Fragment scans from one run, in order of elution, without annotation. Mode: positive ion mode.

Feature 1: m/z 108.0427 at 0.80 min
productMz=51.0211 rel_int=3.5
productMz=53.0372 rel_int=100.0
productMz=53.9951 rel_int=6.4
productMz=54.0403 rel_int=10.2
productMz=65.0356 rel_int=5.3
productMz=67.0539 rel_int=3.7
productMz=68.0460 rel_int=4.4
productMz=78.0323 rel_int=7.8
productMz=80.0484 rel_int=58.3
productMz=81.0506 rel_int=6.8

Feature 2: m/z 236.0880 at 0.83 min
productMz=118.0535 rel_int=21.6
productMz=120.0401 rel_int=23.4
productMz=122.0498 rel_int=38.9
productMz=134.0518 rel_int=100.0
productMz=135.0578 rel_int=36.5
productMz=146.0487 rel_int=31.3
productMz=148.0679 rel_int=76.8
productMz=150.0484 rel_int=25.4
productMz=162.0456 rel_int=24.1
productMz=176.0613 rel_int=38.6

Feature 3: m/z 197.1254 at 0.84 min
productMz=56.0426 rel_int=100.0
productMz=57.0620 rel_int=35.9
productMz=58.0219 rel_int=38.2
productMz=69.0614 rel_int=46.0
productMz=84.0370 rel_int=84.9
productMz=85.0328 rel_int=52.6
productMz=86.0518 rel_int=62.3
productMz=89.0289 rel_int=41.7
productMz=105.0522 rel_int=35.1
productMz=127.0441 rel_int=49.3

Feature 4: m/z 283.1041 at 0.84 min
productMz=130.0536 rel_int=18.7
productMz=177.0961 rel_int=20.1
productMz=192.0784 rel_int=16.9
productMz=196.1115 rel_int=22.8
productMz=212.9559 rel_int=20.7
productMz=219.1019 rel_int=100.0
productMz=224.0098 rel_int=30.3
productMz=242.0222 rel_int=14.4
productMz=250.0539 rel_int=14.7
productMz=269.0636 rel_int=15.4

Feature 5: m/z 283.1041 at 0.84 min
productMz=85.0190 rel_int=19.8
productMz=90.0531 rel_int=21.2
productMz=126.0420 rel_int=20.2
productMz=149.0131 rel_int=63.1
productMz=160.0634 rel_int=23.1
productMz=178.0734 rel_int=29.6
productMz=192.0756 rel_int=35.2
productMz=201.0670 rel_int=21.3
productMz=219.1007 rel_int=100.0
productMz=283.1010 rel_int=91.2

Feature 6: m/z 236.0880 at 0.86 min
productMz=134.0495 rel_int=57.1
productMz=146.0461 rel_int=25.3
productMz=147.0536 rel_int=21.6
productMz=148.0605 rel_int=38.1
productMz=162.0417 rel_int=100.0
productMz=163.0468 rel_int=51.7
productMz=164.0545 rel_int=21.6
productMz=172.0602 rel_int=38.3
productMz=176.0566 rel_int=30.7
productMz=190.0748 rel_int=22.0

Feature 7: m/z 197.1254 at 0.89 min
productMz=56.0378 rel_int=25.9
productMz=57.0201 rel_int=53.0
productMz=69.0564 rel_int=26.0
productMz=70.0526 rel_int=31.7
productMz=71.0468 rel_int=51.8
productMz=73.0244 rel_int=27.4
productMz=84.0291 rel_int=100.0
productMz=86.0796 rel_int=35.9
productMz=96.0286 rel_int=27.0
productMz=98.0322 rel_int=54.5

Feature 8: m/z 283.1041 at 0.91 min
productMz=130.0546 rel_int=36.6
productMz=195.0860 rel_int=35.2
productMz=209.0596 rel_int=22.8
productMz=211.0752 rel_int=42.1
productMz=212.0383 rel_int=25.7
productMz=219.1035 rel_int=29.5
productMz=220.1002 rel_int=31.9
productMz=222.1045 rel_int=22.2
productMz=239.0701 rel_int=100.0
productMz=265.0879 rel_int=21.6

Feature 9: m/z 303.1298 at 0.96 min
productMz=110.0506 rel_int=0.9
productMz=164.0967 rel_int=1.1
productMz=167.0508 rel_int=1.3
productMz=195.0826 rel_int=5.1
productMz=216.0614 rel_int=1.1
productMz=262.1225 rel_int=0.8
productMz=285.1149 rel_int=18.3
productMz=286.1139 rel_int=4.9
productMz=287.1207 rel_int=1.5
productMz=303.1261 rel_int=100.0

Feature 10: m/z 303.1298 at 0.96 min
productMz=195.0824 rel_int=83.4
productMz=196.0888 rel_int=8.4
productMz=207.0832 rel_int=10.3
productMz=208.0907 rel_int=4.4
productMz=213.0838 rel_int=8.3
productMz=225.0893 rel_int=3.9
productMz=267.1054 rel_int=5.1
productMz=285.1149 rel_int=100.0
productMz=286.1178 rel_int=20.2
productMz=287.1167 rel_int=3.5

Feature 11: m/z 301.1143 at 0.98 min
productMz=113.0298 rel_int=1.3
productMz=167.0458 rel_int=1.9
productMz=211.0751 rel_int=3.4
productMz=217.0597 rel_int=1.3
productMz=239.0728 rel_int=1.2
productMz=283.0954 rel_int=100.0
productMz=283.1550 rel_int=1.4
productMz=284.0969 rel_int=24.9
productMz=285.1034 rel_int=5.2

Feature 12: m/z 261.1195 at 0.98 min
productMz=70.0552 rel_int=100.0
productMz=71.0598 rel_int=3.9
productMz=98.0474 rel_int=14.2
productMz=107.0352 rel_int=11.7
productMz=136.0627 rel_int=72.2
productMz=154.0343 rel_int=4.4
productMz=155.0678 rel_int=6.8
productMz=227.1219 rel_int=4.1
productMz=233.1127 rel_int=10.7
productMz=247.0737 rel_int=5.0

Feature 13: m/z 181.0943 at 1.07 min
productMz=70.0408 rel_int=100.0
productMz=71.0450 rel_int=24.2
productMz=77.0118 rel_int=20.0
productMz=101.0111 rel_int=18.4
productMz=126.0204 rel_int=20.1
productMz=127.0259 rel_int=48.1
productMz=129.0208 rel_int=43.5
productMz=140.0162 rel_int=18.6
productMz=154.0332 rel_int=41.5
productMz=167.0401 rel_int=54.9

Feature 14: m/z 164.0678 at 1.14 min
productMz=80.0472 rel_int=6.5
productMz=108.0417 rel_int=10.6
productMz=118.0617 rel_int=6.0
productMz=121.0484 rel_int=6.7
productMz=136.0735 rel_int=6.9
productMz=140.0483 rel_int=100.0
productMz=141.0450 rel_int=6.0
productMz=146.0571 rel_int=18.1
productMz=149.0490 rel_int=5.8
productMz=164.0677 rel_int=40.7

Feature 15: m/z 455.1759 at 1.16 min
productMz=97.0283 rel_int=1.8
productMz=233.0938 rel_int=1.3
productMz=233.1096 rel_int=1.9
productMz=261.1008 rel_int=2.1
productMz=279.1087 rel_int=5.9
productMz=423.1529 rel_int=15.4
productMz=424.1530 rel_int=3.1
productMz=425.1555 rel_int=1.2
productMz=429.1361 rel_int=1.4
productMz=455.1808 rel_int=100.0

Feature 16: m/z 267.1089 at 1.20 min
productMz=167.0497 rel_int=20.6
productMz=168.0506 rel_int=4.9
productMz=169.0627 rel_int=5.8
productMz=207.0754 rel_int=6.9
productMz=211.0764 rel_int=26.4
productMz=223.0744 rel_int=100.0
productMz=224.0797 rel_int=12.7
productMz=225.0736 rel_int=7.2
productMz=249.0881 rel_int=25.2
productMz=250.0972 rel_int=7.4

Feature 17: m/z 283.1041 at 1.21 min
productMz=167.0483 rel_int=51.7
productMz=211.0736 rel_int=100.0
productMz=223.0708 rel_int=27.4
productMz=235.0726 rel_int=17.7
productMz=239.0670 rel_int=83.7
productMz=240.0723 rel_int=18.1
productMz=240.0848 rel_int=16.0
productMz=247.0756 rel_int=21.5
productMz=265.0850 rel_int=37.7
productMz=267.1027 rel_int=43.1

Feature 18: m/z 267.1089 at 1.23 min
productMz=72.0669 rel_int=30.9
productMz=124.0316 rel_int=33.9
productMz=167.0483 rel_int=49.9
productMz=170.0630 rel_int=54.5
productMz=210.0810 rel_int=39.8
productMz=223.0736 rel_int=100.0
productMz=224.0746 rel_int=74.4
productMz=236.9918 rel_int=28.9
productMz=249.0869 rel_int=82.7
productMz=250.0753 rel_int=29.2

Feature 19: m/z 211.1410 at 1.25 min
productMz=70.0566 rel_int=100.0
productMz=86.0830 rel_int=60.7
productMz=114.0793 rel_int=52.6
productMz=138.1135 rel_int=54.2
productMz=156.0488 rel_int=14.3
productMz=168.0680 rel_int=65.5
productMz=183.1355 rel_int=28.6
productMz=184.1400 rel_int=19.4
productMz=185.0603 rel_int=35.7
productMz=194.1141 rel_int=45.7

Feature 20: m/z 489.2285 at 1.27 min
productMz=70.0372 rel_int=100.0
productMz=72.0522 rel_int=66.1
productMz=136.0413 rel_int=32.2
productMz=169.0999 rel_int=70.9
productMz=197.0928 rel_int=44.4
productMz=233.0918 rel_int=34.5
productMz=261.0866 rel_int=51.3
productMz=326.1385 rel_int=96.1
productMz=342.1438 rel_int=20.4
productMz=461.2013 rel_int=26.0

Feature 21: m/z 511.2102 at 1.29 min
productMz=86.0649 rel_int=55.4
productMz=143.0788 rel_int=29.6
productMz=265.0594 rel_int=28.7
productMz=278.0835 rel_int=46.0
productMz=318.1256 rel_int=39.6
productMz=354.1438 rel_int=38.3
productMz=377.1302 rel_int=23.5
productMz=468.1803 rel_int=21.9
productMz=483.1934 rel_int=100.0
productMz=493.1817 rel_int=23.5

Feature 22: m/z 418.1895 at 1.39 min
productMz=72.0522 rel_int=100.0
productMz=115.0076 rel_int=48.3
productMz=144.0137 rel_int=46.6
productMz=160.9928 rel_int=48.2
productMz=187.9968 rel_int=75.1
productMz=206.0054 rel_int=87.8
productMz=233.1058 rel_int=42.5
productMz=301.0807 rel_int=56.8
productMz=319.0861 rel_int=43.8
productMz=358.1318 rel_int=52.7

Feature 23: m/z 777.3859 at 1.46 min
productMz=229.1474 rel_int=0.9
productMz=376.1765 rel_int=1.4
productMz=503.2297 rel_int=1.1
productMz=531.2260 rel_int=2.9
productMz=532.2426 rel_int=0.9
productMz=539.1600 rel_int=2.1
productMz=759.3741 rel_int=3.3
productMz=760.3889 rel_int=2.0
productMz=761.3864 rel_int=1.5
productMz=777.3934 rel_int=100.0

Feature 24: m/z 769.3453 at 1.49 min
productMz=152.0254 rel_int=2.8
productMz=389.1287 rel_int=2.3
productMz=426.1974 rel_int=2.2
productMz=475.1646 rel_int=3.1
productMz=672.2806 rel_int=2.3
productMz=672.3185 rel_int=2.3
productMz=680.7531 rel_int=2.4
productMz=713.2590 rel_int=3.5
productMz=755.2823 rel_int=2.5
productMz=769.3535 rel_int=100.0

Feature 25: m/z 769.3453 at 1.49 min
productMz=197.1322 rel_int=8.1
productMz=207.1058 rel_int=7.5
productMz=301.1122 rel_int=10.7
productMz=466.1962 rel_int=8.1
productMz=502.1497 rel_int=8.9
productMz=627.3036 rel_int=7.9
productMz=672.2828 rel_int=22.7
productMz=672.3118 rel_int=21.7
productMz=673.2924 rel_int=16.7
productMz=769.3478 rel_int=100.0

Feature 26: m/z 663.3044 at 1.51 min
productMz=138.0180 rel_int=1.8
productMz=387.1477 rel_int=1.7
productMz=495.2281 rel_int=1.4
productMz=564.2358 rel_int=2.1
productMz=598.2903 rel_int=2.3
productMz=607.3756 rel_int=4.3
productMz=635.2995 rel_int=1.8
productMz=647.2440 rel_int=1.5
productMz=647.3343 rel_int=2.4
productMz=663.2947 rel_int=100.0

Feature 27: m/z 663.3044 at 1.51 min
productMz=314.1242 rel_int=35.3
productMz=325.0862 rel_int=42.2
productMz=437.1754 rel_int=42.9
productMz=455.2038 rel_int=47.1
productMz=472.1920 rel_int=75.8
productMz=493.2076 rel_int=56.2
productMz=535.1354 rel_int=41.5
productMz=536.2126 rel_int=42.1
productMz=602.2650 rel_int=39.8
productMz=635.3007 rel_int=100.0

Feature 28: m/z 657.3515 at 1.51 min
productMz=227.0652 rel_int=37.5
productMz=245.0774 rel_int=100.0
productMz=246.0923 rel_int=37.3
productMz=328.1651 rel_int=32.4
productMz=352.8884 rel_int=53.1
productMz=415.1188 rel_int=43.5
productMz=454.1832 rel_int=53.7
productMz=640.3035 rel_int=30.8
productMz=643.1331 rel_int=41.6
productMz=653.2406 rel_int=60.2

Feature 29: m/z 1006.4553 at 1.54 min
productMz=371.1648 rel_int=100.0
productMz=934.4863 rel_int=85.1

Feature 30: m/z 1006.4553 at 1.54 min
productMz=502.2213 rel_int=100.0

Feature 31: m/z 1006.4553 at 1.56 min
productMz=70.0633 rel_int=100.0
productMz=598.2601 rel_int=82.2
productMz=622.3088 rel_int=75.1

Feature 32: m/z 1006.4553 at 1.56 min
productMz=134.0534 rel_int=0.5
productMz=359.2045 rel_int=0.6
productMz=487.1824 rel_int=0.6
productMz=527.2382 rel_int=0.5
productMz=527.2937 rel_int=0.6
productMz=766.3704 rel_int=0.6
productMz=828.4260 rel_int=0.6
productMz=934.4724 rel_int=1.8
productMz=978.4662 rel_int=0.7
productMz=1006.4698 rel_int=100.0

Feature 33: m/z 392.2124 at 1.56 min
productMz=70.0643 rel_int=7.7
productMz=148.0358 rel_int=9.0
productMz=205.1322 rel_int=20.9
productMz=233.1272 rel_int=100.0
productMz=234.1272 rel_int=44.7
productMz=261.1228 rel_int=92.8
productMz=262.1226 rel_int=26.5
productMz=279.1332 rel_int=9.9
productMz=375.1979 rel_int=8.1
productMz=392.2180 rel_int=23.7

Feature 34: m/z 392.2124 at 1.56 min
productMz=72.0803 rel_int=6.7
productMz=86.0932 rel_int=8.6
productMz=150.0536 rel_int=6.5
productMz=164.0299 rel_int=6.8
productMz=205.1320 rel_int=45.8
productMz=233.1278 rel_int=100.0
productMz=277.1191 rel_int=5.2
productMz=281.1077 rel_int=11.7
productMz=282.0909 rel_int=10.4
productMz=289.0437 rel_int=6.1

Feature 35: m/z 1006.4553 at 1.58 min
productMz=98.8561 rel_int=0.9
productMz=212.1213 rel_int=0.8
productMz=419.8459 rel_int=1.2
productMz=477.2357 rel_int=1.0
productMz=478.2794 rel_int=1.2
productMz=480.2555 rel_int=0.6
productMz=481.2464 rel_int=1.2
productMz=805.1249 rel_int=0.9
productMz=865.1320 rel_int=0.7
productMz=1006.4672 rel_int=100.0

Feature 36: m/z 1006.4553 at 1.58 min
productMz=477.9789 rel_int=1.1
productMz=479.2350 rel_int=1.4
productMz=479.2890 rel_int=1.1
productMz=480.2393 rel_int=1.7
productMz=480.2750 rel_int=1.2
productMz=502.2495 rel_int=1.1
productMz=527.2896 rel_int=1.2
productMz=552.2409 rel_int=3.1
productMz=573.2203 rel_int=1.2
productMz=1006.4655 rel_int=100.0

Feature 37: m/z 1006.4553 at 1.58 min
productMz=229.1546 rel_int=3.4
productMz=346.1499 rel_int=2.4
productMz=352.1555 rel_int=1.7
productMz=478.1991 rel_int=2.3
productMz=480.1117 rel_int=1.8
productMz=482.1975 rel_int=2.1
productMz=630.3158 rel_int=2.0
productMz=820.0770 rel_int=3.5
productMz=934.4653 rel_int=1.8
productMz=1006.4662 rel_int=100.0

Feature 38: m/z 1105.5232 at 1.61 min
productMz=928.4647 rel_int=0.8
productMz=1105.5371 rel_int=100.0

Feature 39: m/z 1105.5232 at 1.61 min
productMz=620.3060 rel_int=0.5
productMz=975.0837 rel_int=0.5
productMz=1033.5527 rel_int=0.7
productMz=1105.5386 rel_int=100.0

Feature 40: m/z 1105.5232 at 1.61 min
productMz=511.2629 rel_int=0.7
productMz=994.4391 rel_int=0.5
productMz=1006.4684 rel_int=0.5
productMz=1033.5393 rel_int=0.9
productMz=1033.5675 rel_int=0.7
productMz=1034.4758 rel_int=0.5
productMz=1077.5355 rel_int=0.5
productMz=1088.5083 rel_int=0.5
productMz=1105.5378 rel_int=100.0

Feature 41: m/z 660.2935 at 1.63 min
productMz=160.0321 rel_int=1.6
productMz=304.0955 rel_int=1.3
productMz=404.1557 rel_int=1.1
productMz=643.3090 rel_int=0.6
productMz=645.3278 rel_int=1.1
productMz=656.3458 rel_int=0.5
productMz=660.3013 rel_int=100.0

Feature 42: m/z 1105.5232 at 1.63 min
productMz=387.3513 rel_int=0.7
productMz=1105.5380 rel_int=100.0

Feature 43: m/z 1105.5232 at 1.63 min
productMz=359.1975 rel_int=0.6
productMz=1008.4598 rel_int=0.6
productMz=1105.5367 rel_int=100.0

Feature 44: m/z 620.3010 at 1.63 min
productMz=70.0645 rel_int=100.0
productMz=120.0416 rel_int=22.4
productMz=122.0572 rel_int=24.4
productMz=132.0803 rel_int=28.0
productMz=148.0405 rel_int=35.7
productMz=150.0540 rel_int=23.4
productMz=239.1134 rel_int=95.8
productMz=240.1168 rel_int=33.1
productMz=245.0925 rel_int=19.0
productMz=267.1155 rel_int=80.8

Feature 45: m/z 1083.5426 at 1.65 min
productMz=127.0855 rel_int=0.7
productMz=577.2872 rel_int=0.5
productMz=609.3348 rel_int=0.7
productMz=1069.2712 rel_int=0.6
productMz=1083.5562 rel_int=100.0

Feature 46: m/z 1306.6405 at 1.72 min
productMz=702.3389 rel_int=1.2
productMz=856.2040 rel_int=0.9
productMz=1300.4982 rel_int=0.8
productMz=1306.6547 rel_int=100.0

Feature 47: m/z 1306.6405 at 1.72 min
productMz=305.1451 rel_int=1.9
productMz=530.2277 rel_int=1.6
productMz=591.2778 rel_int=1.3
productMz=688.3268 rel_int=0.7
productMz=727.3960 rel_int=1.2
productMz=820.3763 rel_int=1.2
productMz=1071.5239 rel_int=0.7
productMz=1155.1373 rel_int=1.3
productMz=1262.6335 rel_int=0.7
productMz=1306.6510 rel_int=100.0

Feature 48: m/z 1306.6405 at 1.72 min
productMz=94.9381 rel_int=0.9
productMz=294.1709 rel_int=1.5
productMz=317.9115 rel_int=2.5
productMz=686.3490 rel_int=0.9
productMz=774.4020 rel_int=1.1
productMz=783.3687 rel_int=1.6
productMz=966.4572 rel_int=0.8
productMz=1280.7971 rel_int=2.1
productMz=1289.6184 rel_int=1.4
productMz=1306.6573 rel_int=100.0

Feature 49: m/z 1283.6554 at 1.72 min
productMz=217.1272 rel_int=2.5
productMz=395.2024 rel_int=3.1
productMz=417.8726 rel_int=1.7
productMz=675.3344 rel_int=2.3
productMz=772.3836 rel_int=3.0
productMz=783.3762 rel_int=2.2
productMz=876.4993 rel_int=2.1
productMz=1046.5908 rel_int=3.6
productMz=1079.7164 rel_int=3.0
productMz=1283.6652 rel_int=100.0

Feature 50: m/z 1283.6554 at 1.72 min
productMz=156.0786 rel_int=6.0
productMz=282.1027 rel_int=5.4
productMz=337.2225 rel_int=15.5
productMz=365.2167 rel_int=6.1
productMz=609.3383 rel_int=15.0
productMz=1040.5920 rel_int=5.4
productMz=1265.6252 rel_int=8.7
productMz=1265.7196 rel_int=6.5
productMz=1266.6547 rel_int=8.2
productMz=1283.6627 rel_int=100.0

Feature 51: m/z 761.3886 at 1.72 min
productMz=70.0663 rel_int=3.5
productMz=204.1119 rel_int=8.4
productMz=227.1096 rel_int=2.7
productMz=261.1314 rel_int=6.7
productMz=289.1283 rel_int=8.3
productMz=371.1570 rel_int=3.4
productMz=390.1174 rel_int=2.9
productMz=405.1217 rel_int=3.5
productMz=533.2551 rel_int=2.8
productMz=761.3967 rel_int=100.0

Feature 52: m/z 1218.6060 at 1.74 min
productMz=405.1994 rel_int=99.9
productMz=614.3781 rel_int=38.7
productMz=635.2798 rel_int=100.0
productMz=648.2672 rel_int=17.2
productMz=657.3137 rel_int=21.1
productMz=672.3138 rel_int=24.6
productMz=714.3091 rel_int=52.1
productMz=1211.3673 rel_int=33.8
productMz=1212.3828 rel_int=24.1
productMz=1214.3176 rel_int=31.3

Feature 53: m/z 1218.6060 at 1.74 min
productMz=626.3058 rel_int=1.9
productMz=684.3227 rel_int=1.3
productMz=843.4239 rel_int=1.2
productMz=1086.8820 rel_int=1.0
productMz=1152.9652 rel_int=1.5
productMz=1188.6332 rel_int=1.5
productMz=1211.4996 rel_int=1.3
productMz=1212.4502 rel_int=1.1
productMz=1215.1371 rel_int=1.2
productMz=1218.6218 rel_int=100.0

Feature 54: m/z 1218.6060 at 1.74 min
productMz=316.1647 rel_int=2.1
productMz=473.2604 rel_int=2.1
productMz=657.2711 rel_int=1.8
productMz=698.3531 rel_int=1.9
productMz=736.2585 rel_int=1.4
productMz=771.4025 rel_int=2.2
productMz=1190.6367 rel_int=1.8
productMz=1190.9353 rel_int=1.7
productMz=1201.5782 rel_int=2.3
productMz=1218.6202 rel_int=100.0

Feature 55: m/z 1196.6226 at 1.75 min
productMz=279.1257 rel_int=4.5
productMz=401.2001 rel_int=3.2
productMz=599.3111 rel_int=3.2
productMz=684.3780 rel_int=3.6
productMz=748.3010 rel_int=1.9
productMz=754.3431 rel_int=3.5
productMz=952.8453 rel_int=1.9
productMz=1137.4718 rel_int=4.5
productMz=1169.6592 rel_int=3.8
productMz=1196.6268 rel_int=100.0

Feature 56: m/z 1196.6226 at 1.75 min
productMz=211.1404 rel_int=16.7
productMz=213.0870 rel_int=18.2
productMz=337.2227 rel_int=29.3
productMz=383.2243 rel_int=19.8
productMz=627.3414 rel_int=15.9
productMz=806.4764 rel_int=13.0
productMz=821.4154 rel_int=12.1
productMz=1084.5509 rel_int=13.9
productMz=1179.6056 rel_int=11.8
productMz=1196.6338 rel_int=100.0

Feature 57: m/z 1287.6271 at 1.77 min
productMz=287.0949 rel_int=0.6
productMz=1261.5216 rel_int=0.6
productMz=1285.6884 rel_int=0.6
productMz=1287.6448 rel_int=100.0

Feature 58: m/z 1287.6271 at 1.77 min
productMz=219.2005 rel_int=0.9
productMz=229.1455 rel_int=0.5
productMz=542.3978 rel_int=0.5
productMz=651.2951 rel_int=0.6
productMz=845.1578 rel_int=0.7
productMz=896.7609 rel_int=1.9
productMz=1234.7089 rel_int=1.1
productMz=1287.6428 rel_int=100.0

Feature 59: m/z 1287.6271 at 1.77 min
productMz=109.0244 rel_int=0.7
productMz=501.2671 rel_int=0.9
productMz=599.2583 rel_int=0.7
productMz=672.3076 rel_int=1.0
productMz=852.4360 rel_int=0.6
productMz=1094.5505 rel_int=0.5
productMz=1257.5885 rel_int=0.5
productMz=1259.6586 rel_int=1.5
productMz=1273.6284 rel_int=0.6
productMz=1287.6401 rel_int=100.0

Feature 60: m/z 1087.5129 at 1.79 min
productMz=822.8848 rel_int=0.7
productMz=1087.5287 rel_int=100.0

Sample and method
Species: Antarctic bacteria
MS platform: Agilent QTOF
Title: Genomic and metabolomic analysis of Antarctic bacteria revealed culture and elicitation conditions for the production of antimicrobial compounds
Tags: Metabolome, Antarctic, Bacteria
Repository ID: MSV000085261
